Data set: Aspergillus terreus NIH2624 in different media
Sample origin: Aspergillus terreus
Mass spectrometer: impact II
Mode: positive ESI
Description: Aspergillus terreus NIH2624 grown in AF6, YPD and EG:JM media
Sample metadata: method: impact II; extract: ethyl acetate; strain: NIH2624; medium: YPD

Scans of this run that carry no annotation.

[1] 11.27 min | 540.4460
| No. | Ion m/z | relative abundance |
| :-: | :-: | :-: |
| 1 | 133.079 | 100 |
| 2 | 177.106 | 52 |
| 3 | 210.105 | 20 |
| 4 | 239.145 | 22 |
| 5 | 256.259 | 99 |
| 6 | 282.275 | 52 |
| 7 | 283.169 | 34 |
| 8 | 283.260 | 23 |
| 9 | 327.198 | 96 |
| 10 | 328.203 | 22 |

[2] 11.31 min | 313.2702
| No. | Ion m/z | relative abundance |
| :-: | :-: | :-: |
| 1 | 131.078 | 29 |
| 2 | 135.110 | 21 |
| 3 | 145.095 | 31 |
| 4 | 155.100 | 29 |
| 5 | 247.200 | 71 |
| 6 | 248.204 | 25 |
| 7 | 255.229 | 41 |
| 8 | 256.258 | 100 |
| 9 | 270.277 | 18 |
| 10 | 277.214 | 19 |

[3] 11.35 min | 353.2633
| No. | Ion m/z | relative abundance |
| :-: | :-: | :-: |
| 1 | 137.100 | 71 |
| 2 | 156.997 | 37 |
| 3 | 194.108 | 49 |
| 4 | 220.127 | 40 |
| 5 | 247.240 | 40 |
| 6 | 276.153 | 53 |
| 7 | 282.276 | 35 |
| 8 | 310.166 | 32 |
| 9 | 339.204 | 100 |
| 10 | 350.224 | 57 |

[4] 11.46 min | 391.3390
| No. | Ion m/z | relative abundance |
| :-: | :-: | :-: |
| 1 | 114.084 | 100 |
| 2 | 133.082 | 42 |
| 3 | 149.016 | 87 |
| 4 | 158.149 | 44 |
| 5 | 195.118 | 74 |
| 6 | 269.242 | 39 |
| 7 | 277.210 | 58 |
| 8 | 295.270 | 41 |
| 9 | 302.241 | 63 |
| 10 | 388.392 | 54 |

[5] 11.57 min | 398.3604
| No. | Ion m/z | relative abundance |
| :-: | :-: | :-: |
| 1 | 142.116 | 100 |
| 2 | 158.148 | 52 |
| 3 | 159.149 | 15 |
| 4 | 184.021 | 16 |
| 5 | 256.260 | 13 |
| 6 | 283.260 | 28 |
| 7 | 295.269 | 22 |
| 8 | 311.292 | 35 |
| 9 | 379.312 | 16 |
| 10 | 396.418 | 43 |

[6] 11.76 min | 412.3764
| No. | Ion m/z | relative abundance |
| :-: | :-: | :-: |
| 1 | 156.132 | 100 |
| 2 | 157.135 | 11 |
| 3 | 171.132 | 2 |
| 4 | 174.142 | 7 |
| 5 | 214.175 | 18 |
| 6 | 215.178 | 2 |
| 7 | 227.195 | 3 |
| 8 | 270.239 | 30 |
| 9 | 271.242 | 5 |
| 10 | 366.370 | 2 |

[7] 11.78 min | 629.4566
| No. | Ion m/z | relative abundance |
| :-: | :-: | :-: |
| 1 | 139.068 | 9 |
| 2 | 149.126 | 12 |
| 3 | 151.141 | 23 |
| 4 | 167.137 | 21 |
| 5 | 195.132 | 100 |
| 6 | 196.136 | 18 |
| 7 | 220.126 | 9 |
| 8 | 283.259 | 8 |
| 9 | 318.237 | 37 |
| 10 | 434.316 | 23 |

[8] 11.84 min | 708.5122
| No. | Ion m/z | relative abundance |
| :-: | :-: | :-: |
| 1 | 366.260 | 8 |
| 2 | 495.265 | 30 |
| 3 | 496.268 | 14 |
| 4 | 551.328 | 83 |
| 5 | 552.332 | 31 |
| 6 | 607.390 | 100 |
| 7 | 608.395 | 41 |
| 8 | 609.397 | 9 |
| 9 | 663.452 | 33 |
| 10 | 664.457 | 18 |

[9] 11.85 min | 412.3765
| No. | Ion m/z | relative abundance |
| :-: | :-: | :-: |
| 1 | 156.132 | 100 |
| 2 | 157.135 | 9 |
| 3 | 171.132 | 5 |
| 4 | 174.143 | 10 |
| 5 | 214.175 | 40 |
| 6 | 215.178 | 5 |
| 7 | 227.196 | 10 |
| 8 | 270.239 | 67 |
| 9 | 271.242 | 13 |
| 10 | 298.269 | 9 |

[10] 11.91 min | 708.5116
| No. | Ion m/z | relative abundance |
| :-: | :-: | :-: |
| 1 | 495.265 | 30 |
| 2 | 496.268 | 11 |
| 3 | 551.328 | 93 |
| 4 | 552.331 | 31 |
| 5 | 553.333 | 7 |
| 6 | 607.390 | 100 |
| 7 | 608.393 | 41 |
| 8 | 609.397 | 12 |
| 9 | 663.454 | 45 |
| 10 | 664.455 | 18 |

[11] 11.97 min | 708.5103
| No. | Ion m/z | relative abundance |
| :-: | :-: | :-: |
| 1 | 495.265 | 35 |
| 2 | 496.269 | 12 |
| 3 | 551.328 | 99 |
| 4 | 552.332 | 30 |
| 5 | 553.335 | 7 |
| 6 | 607.391 | 100 |
| 7 | 608.394 | 42 |
| 8 | 609.397 | 9 |
| 9 | 663.453 | 40 |
| 10 | 664.457 | 23 |

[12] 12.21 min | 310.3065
| No. | Ion m/z | relative abundance |
| :-: | :-: | :-: |
| 1 | 121.094 | 70 |
| 2 | 135.110 | 80 |
| 3 | 139.104 | 45 |
| 4 | 149.126 | 68 |
| 5 | 153.121 | 29 |
| 6 | 163.142 | 45 |
| 7 | 247.202 | 41 |
| 8 | 263.077 | 56 |
| 9 | 268.297 | 100 |
| 10 | 310.308 | 31 |

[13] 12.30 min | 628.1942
| No. | Ion m/z | relative abundance |
| :-: | :-: | :-: |
| 1 | 223.058 | 41 |
| 2 | 266.995 | 26 |
| 3 | 281.048 | 28 |
| 4 | 282.048 | 7 |
| 5 | 299.058 | 7 |
| 6 | 341.015 | 20 |
| 7 | 355.067 | 100 |
| 8 | 356.067 | 34 |
| 9 | 357.065 | 20 |
| 10 | 371.098 | 11 |

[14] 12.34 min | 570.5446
| No. | Ion m/z | relative abundance |
| :-: | :-: | :-: |
| 1 | 133.079 | 3 |
| 2 | 177.106 | 2 |
| 3 | 283.259 | 99 |
| 4 | 284.263 | 20 |
| 5 | 284.290 | 3 |
| 6 | 285.265 | 2 |
| 7 | 311.291 | 100 |
| 8 | 312.294 | 20 |
| 9 | 313.298 | 3 |
| 10 | 570.545 | 16 |

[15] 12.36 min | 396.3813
| No. | Ion m/z | relative abundance |
| :-: | :-: | :-: |
| 1 | 123.110 | 2 |
| 2 | 156.132 | 6 |
| 3 | 158.148 | 100 |
| 4 | 158.184 | 1 |
| 5 | 159.151 | 9 |
| 6 | 195.117 | 1 |
| 7 | 228.226 | 2 |
| 8 | 256.259 | 38 |
| 9 | 257.263 | 7 |
| 10 | 396.382 | 26 |

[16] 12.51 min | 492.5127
| No. | Ion m/z | relative abundance |
| :-: | :-: | :-: |
| 1 | 133.079 | 3 |
| 2 | 239.232 | 3 |
| 3 | 242.244 | 3 |
| 4 | 254.280 | 81 |
| 5 | 255.283 | 14 |
| 6 | 256.259 | 6 |
| 7 | 268.296 | 33 |
| 8 | 269.300 | 7 |
| 9 | 489.367 | 3 |
| 10 | 492.513 | 100 |

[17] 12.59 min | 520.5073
| No. | Ion m/z | relative abundance |
| :-: | :-: | :-: |
| 1 | 266.280 | 17 |
| 2 | 268.296 | 74 |
| 3 | 280.259 | 17 |
| 4 | 282.275 | 100 |
| 5 | 283.278 | 21 |
| 6 | 284.290 | 20 |
| 7 | 347.174 | 18 |
| 8 | 504.512 | 28 |
| 9 | 517.371 | 17 |
| 10 | 520.506 | 18 |

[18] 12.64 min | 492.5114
| No. | Ion m/z | relative abundance |
| :-: | :-: | :-: |
| 1 | 133.079 | 3 |
| 2 | 239.232 | 6 |
| 3 | 242.280 | 3 |
| 4 | 254.280 | 88 |
| 5 | 255.284 | 12 |
| 6 | 256.259 | 9 |
| 7 | 268.296 | 24 |
| 8 | 269.300 | 6 |
| 9 | 283.171 | 3 |
| 10 | 492.513 | 100 |

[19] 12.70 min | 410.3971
| No. | Ion m/z | relative abundance |
| :-: | :-: | :-: |
| 1 | 133.080 | 4 |
| 2 | 156.132 | 11 |
| 3 | 157.136 | 3 |
| 4 | 172.164 | 100 |
| 5 | 173.167 | 10 |
| 6 | 195.117 | 3 |
| 7 | 214.175 | 3 |
| 8 | 256.259 | 3 |
| 9 | 270.239 | 6 |
| 10 | 410.397 | 16 |

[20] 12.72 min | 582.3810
| No. | Ion m/z | relative abundance |
| :-: | :-: | :-: |
| 1 | 122.090 | 10 |
| 2 | 123.086 | 3 |
| 3 | 124.080 | 100 |
| 4 | 125.083 | 6 |
| 5 | 298.307 | 7 |
| 6 | 311.290 | 7 |
| 7 | 347.174 | 21 |
| 8 | 348.177 | 5 |
| 9 | 403.237 | 6 |
| 10 | 579.348 | 2 |

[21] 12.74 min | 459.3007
| No. | Ion m/z | relative abundance |
| :-: | :-: | :-: |
| 1 | 235.047 | 37 |
| 2 | 236.050 | 5 |
| 3 | 291.111 | 100 |
| 4 | 292.114 | 17 |
| 5 | 347.174 | 98 |
| 6 | 348.177 | 24 |
| 7 | 349.181 | 3 |
| 8 | 457.276 | 4 |
| 9 | 457.313 | 4 |
| 10 | 457.348 | 31 |

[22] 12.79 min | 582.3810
| No. | Ion m/z | relative abundance |
| :-: | :-: | :-: |
| 1 | 122.090 | 16 |
| 2 | 124.080 | 100 |
| 3 | 298.307 | 36 |
| 4 | 299.310 | 13 |
| 5 | 311.291 | 34 |
| 6 | 347.174 | 20 |
| 7 | 403.235 | 9 |
| 8 | 474.312 | 12 |
| 9 | 579.350 | 15 |
| 10 | 580.352 | 9 |

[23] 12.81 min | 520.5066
| No. | Ion m/z | relative abundance |
| :-: | :-: | :-: |
| 1 | 266.280 | 25 |
| 2 | 268.296 | 29 |
| 3 | 282.275 | 94 |
| 4 | 283.279 | 22 |
| 5 | 284.291 | 27 |
| 6 | 291.111 | 22 |
| 7 | 347.174 | 100 |
| 8 | 348.177 | 22 |
| 9 | 403.237 | 23 |
| 10 | 517.370 | 25 |

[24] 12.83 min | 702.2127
| No. | Ion m/z | relative abundance |
| :-: | :-: | :-: |
| 1 | 223.058 | 31 |
| 2 | 266.995 | 18 |
| 3 | 281.048 | 31 |
| 4 | 341.015 | 36 |
| 5 | 342.015 | 12 |
| 6 | 355.067 | 100 |
| 7 | 356.068 | 31 |
| 8 | 357.065 | 18 |
| 9 | 371.099 | 13 |
| 10 | 429.086 | 17 |

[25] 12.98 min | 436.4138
| No. | Ion m/z | relative abundance |
| :-: | :-: | :-: |
| 1 | 133.079 | 28 |
| 2 | 153.014 | 8 |
| 3 | 177.108 | 15 |
| 4 | 195.116 | 16 |
| 5 | 198.180 | 100 |
| 6 | 199.182 | 11 |
| 7 | 200.195 | 11 |
| 8 | 239.143 | 47 |
| 9 | 270.238 | 14 |
| 10 | 433.257 | 12 |

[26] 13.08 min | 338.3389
| No. | Ion m/z | relative abundance |
| :-: | :-: | :-: |
| 1 | 121.094 | 42 |
| 2 | 125.090 | 41 |
| 3 | 135.110 | 75 |
| 4 | 142.115 | 49 |
| 5 | 149.126 | 47 |
| 6 | 153.122 | 56 |
| 7 | 163.143 | 35 |
| 8 | 251.231 | 45 |
| 9 | 295.272 | 34 |
| 10 | 296.328 | 100 |

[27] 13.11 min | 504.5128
| No. | Ion m/z | relative abundance |
| :-: | :-: | :-: |
| 1 | 239.232 | 7 |
| 2 | 256.259 | 8 |
| 3 | 266.280 | 17 |
| 4 | 267.284 | 3 |
| 5 | 268.296 | 100 |
| 6 | 269.299 | 16 |
| 7 | 270.304 | 1 |
| 8 | 394.402 | 1 |
| 9 | 408.418 | 1 |
| 10 | 504.512 | 5 |

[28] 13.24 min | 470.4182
| No. | Ion m/z | relative abundance |
| :-: | :-: | :-: |
| 1 | 214.174 | 5 |
| 2 | 227.196 | 10 |
| 3 | 268.223 | 21 |
| 4 | 269.225 | 5 |
| 5 | 270.239 | 100 |
| 6 | 271.243 | 15 |
| 7 | 288.249 | 6 |
| 8 | 298.270 | 4 |
| 9 | 326.303 | 8 |
| 10 | 467.371 | 4 |

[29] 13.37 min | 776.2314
| No. | Ion m/z | relative abundance |
| :-: | :-: | :-: |
| 1 | 223.058 | 23 |
| 2 | 266.995 | 11 |
| 3 | 281.047 | 34 |
| 4 | 341.015 | 33 |
| 5 | 342.015 | 9 |
| 6 | 355.067 | 100 |
| 7 | 356.068 | 32 |
| 8 | 357.066 | 18 |
| 9 | 371.099 | 17 |
| 10 | 429.086 | 18 |

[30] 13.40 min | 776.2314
| No. | Ion m/z | relative abundance |
| :-: | :-: | :-: |
| 1 | 223.058 | 24 |
| 2 | 266.995 | 13 |
| 3 | 281.048 | 33 |
| 4 | 282.048 | 11 |
| 5 | 341.015 | 34 |
| 6 | 355.068 | 100 |
| 7 | 356.069 | 29 |
| 8 | 357.065 | 22 |
| 9 | 371.099 | 21 |
| 10 | 429.086 | 18 |

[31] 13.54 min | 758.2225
| No. | Ion m/z | relative abundance |
| :-: | :-: | :-: |
| 1 | 147.059 | 20 |
| 2 | 221.080 | 35 |
| 3 | 281.047 | 100 |
| 4 | 282.047 | 28 |
| 5 | 283.045 | 20 |
| 6 | 341.013 | 48 |
| 7 | 355.067 | 36 |
| 8 | 415.036 | 27 |
| 9 | 429.085 | 31 |
| 10 | 755.450 | 41 |

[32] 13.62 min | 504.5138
| No. | Ion m/z | relative abundance |
| :-: | :-: | :-: |
| 1 | 239.232 | 10 |
| 2 | 256.259 | 11 |
| 3 | 266.280 | 54 |
| 4 | 267.284 | 10 |
| 5 | 268.296 | 100 |
| 6 | 269.299 | 17 |
| 7 | 394.401 | 2 |
| 8 | 408.417 | 2 |
| 9 | 422.434 | 2 |
| 10 | 504.513 | 15 |

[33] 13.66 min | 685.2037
| No. | Ion m/z | relative abundance |
| :-: | :-: | :-: |
| 1 | 207.027 | 17 |
| 2 | 221.079 | 46 |
| 3 | 281.048 | 27 |
| 4 | 341.015 | 100 |
| 5 | 342.015 | 29 |
| 6 | 343.011 | 20 |
| 7 | 355.067 | 55 |
| 8 | 356.067 | 27 |
| 9 | 359.026 | 31 |
| 10 | 429.088 | 41 |

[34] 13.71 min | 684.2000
| No. | Ion m/z | relative abundance |
| :-: | :-: | :-: |
| 1 | 177.107 | 39 |
| 2 | 221.080 | 58 |
| 3 | 266.995 | 39 |
| 4 | 281.047 | 43 |
| 5 | 341.015 | 100 |
| 6 | 342.015 | 68 |
| 7 | 355.067 | 97 |
| 8 | 356.067 | 44 |
| 9 | 359.025 | 37 |
| 10 | 429.086 | 56 |

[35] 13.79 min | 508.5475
| No. | Ion m/z | relative abundance |
| :-: | :-: | :-: |
| 1 | 239.232 | 7 |
| 2 | 256.259 | 8 |
| 3 | 266.280 | 10 |
| 4 | 267.283 | 5 |
| 5 | 268.296 | 100 |
| 6 | 269.299 | 19 |
| 7 | 270.303 | 2 |
| 8 | 505.516 | 2 |
| 9 | 506.528 | 90 |
| 10 | 508.542 | 26 |

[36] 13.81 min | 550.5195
| No. | Ion m/z | relative abundance |
| :-: | :-: | :-: |
| 1 | 327.198 | 14 |
| 2 | 371.224 | 10 |
| 3 | 504.512 | 96 |
| 4 | 505.515 | 39 |
| 5 | 506.529 | 100 |
| 6 | 507.532 | 30 |
| 7 | 508.536 | 10 |
| 8 | 546.404 | 10 |
| 9 | 547.379 | 16 |
| 10 | 548.517 | 8 |

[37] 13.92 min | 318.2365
| No. | Ion m/z | relative abundance |
| :-: | :-: | :-: |
| 1 | 164.137 | 58 |
| 2 | 185.029 | 52 |
| 3 | 219.169 | 100 |
| 4 | 255.227 | 99 |
| 5 | 292.074 | 61 |
| 6 | 302.069 | 86 |
| 7 | 304.068 | 66 |
| 8 | 315.210 | 69 |
| 9 | 316.212 | 51 |
| 10 | 318.237 | 96 |

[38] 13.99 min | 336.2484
| No. | Ion m/z | relative abundance |
| :-: | :-: | :-: |
| 1 | 181.163 | 28 |
| 2 | 206.110 | 77 |
| 3 | 212.139 | 23 |
| 4 | 215.029 | 32 |
| 5 | 220.124 | 100 |
| 6 | 221.127 | 24 |
| 7 | 240.263 | 21 |
| 8 | 278.243 | 25 |
| 9 | 280.261 | 22 |
| 10 | 336.247 | 43 |

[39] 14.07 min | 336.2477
| No. | Ion m/z | relative abundance |
| :-: | :-: | :-: |
| 1 | 206.110 | 33 |
| 2 | 212.138 | 48 |
| 3 | 220.126 | 100 |
| 4 | 240.265 | 39 |
| 5 | 241.269 | 25 |
| 6 | 261.216 | 26 |
| 7 | 278.243 | 48 |
| 8 | 280.259 | 96 |
| 9 | 295.271 | 54 |
| 10 | 297.286 | 80 |

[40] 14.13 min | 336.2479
| No. | Ion m/z | relative abundance |
| :-: | :-: | :-: |
| 1 | 137.100 | 33 |
| 2 | 206.110 | 34 |
| 3 | 220.125 | 100 |
| 4 | 240.263 | 32 |
| 5 | 278.244 | 27 |
| 6 | 280.259 | 65 |
| 7 | 295.269 | 37 |
| 8 | 296.329 | 30 |
| 9 | 297.286 | 76 |
| 10 | 336.248 | 36 |

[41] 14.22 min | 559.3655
| No. | Ion m/z | relative abundance |
| :-: | :-: | :-: |
| 1 | 117.087 | 13 |
| 2 | 133.078 | 15 |
| 3 | 137.101 | 100 |
| 4 | 223.094 | 6 |
| 5 | 233.171 | 89 |
| 6 | 233.223 | 6 |
| 7 | 234.174 | 13 |
| 8 | 282.274 | 12 |
| 9 | 324.361 | 8 |
| 10 | 441.802 | 6 |

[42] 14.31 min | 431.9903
| No. | Ion m/z | relative abundance |
| :-: | :-: | :-: |
| 1 | 137.101 | 8 |
| 2 | 233.170 | 100 |
| 3 | 234.174 | 14 |
| 4 | 269.149 | 17 |
| 5 | 271.146 | 4 |
| 6 | 392.814 | 3 |
| 7 | 415.253 | 7 |
| 8 | 429.316 | 6 |
| 9 | 429.992 | 57 |
| 10 | 431.990 | 93 |

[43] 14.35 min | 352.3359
| No. | Ion m/z | relative abundance |
| :-: | :-: | :-: |
| 1 | 127.086 | 26 |
| 2 | 137.101 | 100 |
| 3 | 164.866 | 27 |
| 4 | 172.855 | 51 |
| 5 | 199.865 | 26 |
| 6 | 200.867 | 32 |
| 7 | 232.825 | 24 |
| 8 | 250.835 | 25 |
| 9 | 254.866 | 56 |
| 10 | 258.859 | 28 |

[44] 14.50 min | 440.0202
| No. | Ion m/z | relative abundance |
| :-: | :-: | :-: |
| 1 | 137.101 | 100 |
| 2 | 141.951 | 15 |
| 3 | 172.857 | 20 |
| 4 | 212.046 | 18 |
| 5 | 226.060 | 14 |
| 6 | 229.856 | 12 |
| 7 | 233.173 | 52 |
| 8 | 238.078 | 15 |
| 9 | 274.798 | 23 |
| 10 | 337.783 | 12 |

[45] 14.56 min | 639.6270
| No. | Ion m/z | relative abundance |
| :-: | :-: | :-: |
| 1 | 133.043 | 85 |
| 2 | 241.232 | 30 |
| 3 | 291.119 | 32 |
| 4 | 309.297 | 42 |
| 5 | 311.308 | 100 |
| 6 | 312.309 | 39 |
| 7 | 329.320 | 56 |
| 8 | 507.318 | 53 |
| 9 | 508.316 | 45 |
| 10 | 605.426 | 72 |

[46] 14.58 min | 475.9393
| No. | Ion m/z | relative abundance |
| :-: | :-: | :-: |
| 1 | 217.028 | 26 |
| 2 | 219.025 | 13 |
| 3 | 233.171 | 100 |
| 4 | 234.175 | 11 |
| 5 | 269.148 | 10 |
| 6 | 313.098 | 29 |
| 7 | 315.094 | 11 |
| 8 | 395.022 | 26 |
| 9 | 397.020 | 17 |
| 10 | 475.942 | 18 |

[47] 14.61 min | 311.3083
| No. | Ion m/z | relative abundance |
| :-: | :-: | :-: |
| 1 | 162.826 | 63 |
| 2 | 164.867 | 72 |
| 3 | 172.857 | 60 |
| 4 | 185.888 | 100 |
| 5 | 197.796 | 63 |
| 6 | 228.857 | 52 |
| 7 | 232.766 | 50 |
| 8 | 237.877 | 57 |
| 9 | 256.258 | 67 |
| 10 | 263.079 | 60 |

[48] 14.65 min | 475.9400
| No. | Ion m/z | relative abundance |
| :-: | :-: | :-: |
| 1 | 137.101 | 54 |
| 2 | 138.105 | 6 |
| 3 | 208.004 | 5 |
| 4 | 217.028 | 19 |
| 5 | 219.026 | 11 |
| 6 | 233.172 | 100 |
| 7 | 234.174 | 6 |
| 8 | 262.854 | 10 |
| 9 | 273.063 | 7 |
| 10 | 318.786 | 6 |

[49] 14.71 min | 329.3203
| No. | Ion m/z | relative abundance |
| :-: | :-: | :-: |
| 1 | 162.829 | 49 |
| 2 | 164.825 | 60 |
| 3 | 185.979 | 53 |
| 4 | 190.833 | 100 |
| 5 | 192.829 | 46 |
| 6 | 202.868 | 94 |
| 7 | 207.824 | 38 |
| 8 | 218.842 | 42 |
| 9 | 235.834 | 61 |
| 10 | 270.274 | 81 |

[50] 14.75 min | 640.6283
| No. | Ion m/z | relative abundance |
| :-: | :-: | :-: |
| 1 | 311.309 | 24 |
| 2 | 312.314 | 11 |
| 3 | 329.319 | 33 |
| 4 | 331.298 | 8 |
| 5 | 507.318 | 39 |
| 6 | 508.317 | 17 |
| 7 | 605.427 | 49 |
| 8 | 606.434 | 22 |
| 9 | 607.429 | 18 |
| 10 | 640.632 | 100 |

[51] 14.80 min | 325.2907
| No. | Ion m/z | relative abundance |
| :-: | :-: | :-: |
| 1 | 162.828 | 36 |
| 2 | 172.857 | 27 |
| 3 | 218.864 | 31 |
| 4 | 242.796 | 100 |
| 5 | 244.792 | 94 |
| 6 | 252.870 | 29 |
| 7 | 260.805 | 67 |
| 8 | 262.805 | 33 |
| 9 | 262.865 | 34 |
| 10 | 285.274 | 43 |

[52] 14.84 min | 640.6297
| No. | Ion m/z | relative abundance |
| :-: | :-: | :-: |
| 1 | 311.309 | 21 |
| 2 | 329.321 | 8 |
| 3 | 405.324 | 7 |
| 4 | 507.314 | 24 |
| 5 | 508.315 | 18 |
| 6 | 509.318 | 10 |
| 7 | 605.424 | 35 |
| 8 | 606.426 | 25 |
| 9 | 607.423 | 8 |
| 10 | 640.631 | 100 |

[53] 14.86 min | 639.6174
| No. | Ion m/z | relative abundance |
| :-: | :-: | :-: |
| 1 | 311.307 | 19 |
| 2 | 329.320 | 10 |
| 3 | 507.315 | 22 |
| 4 | 508.321 | 9 |
| 5 | 509.313 | 8 |
| 6 | 605.425 | 27 |
| 7 | 606.427 | 12 |
| 8 | 607.426 | 5 |
| 9 | 623.434 | 5 |
| 10 | 639.627 | 100 |

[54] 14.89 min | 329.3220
| No. | Ion m/z | relative abundance |
| :-: | :-: | :-: |
| 1 | 162.827 | 65 |
| 2 | 172.856 | 55 |
| 3 | 182.835 | 99 |
| 4 | 207.830 | 53 |
| 5 | 226.880 | 100 |
| 6 | 235.831 | 62 |
| 7 | 239.827 | 54 |
| 8 | 246.788 | 50 |
| 9 | 246.823 | 54 |
| 10 | 267.967 | 47 |

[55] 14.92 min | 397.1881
| No. | Ion m/z | relative abundance |
| :-: | :-: | :-: |
| 1 | 169.994 | 50 |
| 2 | 198.031 | 93 |
| 3 | 226.059 | 66 |
| 4 | 265.956 | 49 |
| 5 | 266.168 | 54 |
| 6 | 297.836 | 63 |
| 7 | 322.837 | 53 |
| 8 | 335.191 | 100 |
| 9 | 339.286 | 56 |
| 10 | 356.064 | 63 |

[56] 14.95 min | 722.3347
| No. | Ion m/z | relative abundance |
| :-: | :-: | :-: |
| 1 | 385.184 | 50 |
| 2 | 403.198 | 53 |
| 3 | 435.768 | 69 |
| 4 | 529.765 | 50 |
| 5 | 530.724 | 51 |
| 6 | 566.048 | 70 |
| 7 | 583.167 | 50 |
| 8 | 584.762 | 58 |
| 9 | 587.706 | 57 |
| 10 | 722.334 | 100 |

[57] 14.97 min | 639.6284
| No. | Ion m/z | relative abundance |
| :-: | :-: | :-: |
| 1 | 133.043 | 4 |
| 2 | 311.306 | 11 |
| 3 | 329.320 | 9 |
| 4 | 371.313 | 8 |
| 5 | 507.316 | 21 |
| 6 | 508.319 | 10 |
| 7 | 509.316 | 6 |
| 8 | 605.426 | 17 |
| 9 | 606.426 | 9 |
| 10 | 639.627 | 100 |

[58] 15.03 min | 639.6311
| No. | Ion m/z | relative abundance |
| :-: | :-: | :-: |
| 1 | 133.044 | 47 |
| 2 | 135.022 | 26 |
| 3 | 241.229 | 31 |
| 4 | 311.309 | 100 |
| 5 | 312.307 | 33 |
| 6 | 313.284 | 39 |
| 7 | 329.317 | 95 |
| 8 | 371.310 | 48 |
| 9 | 507.320 | 48 |
| 10 | 605.424 | 48 |

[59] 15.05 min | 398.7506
| No. | Ion m/z | relative abundance |
| :-: | :-: | :-: |
| 1 | 141.951 | 79 |
| 2 | 271.149 | 81 |
| 3 | 308.345 | 50 |
| 4 | 319.775 | 71 |
| 5 | 335.184 | 100 |
| 6 | 356.059 | 74 |
| 7 | 356.911 | 50 |
| 8 | 357.857 | 50 |
| 9 | 358.058 | 69 |
| 10 | 396.412 | 67 |

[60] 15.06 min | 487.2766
| No. | Ion m/z | relative abundance |
| :-: | :-: | :-: |
| 1 | 185.015 | 40 |
| 2 | 202.951 | 100 |
| 3 | 219.026 | 39 |
| 4 | 262.856 | 34 |
| 5 | 267.836 | 41 |
| 6 | 310.797 | 39 |
| 7 | 316.794 | 38 |
| 8 | 318.789 | 35 |
| 9 | 385.799 | 41 |
| 10 | 403.083 | 38 |
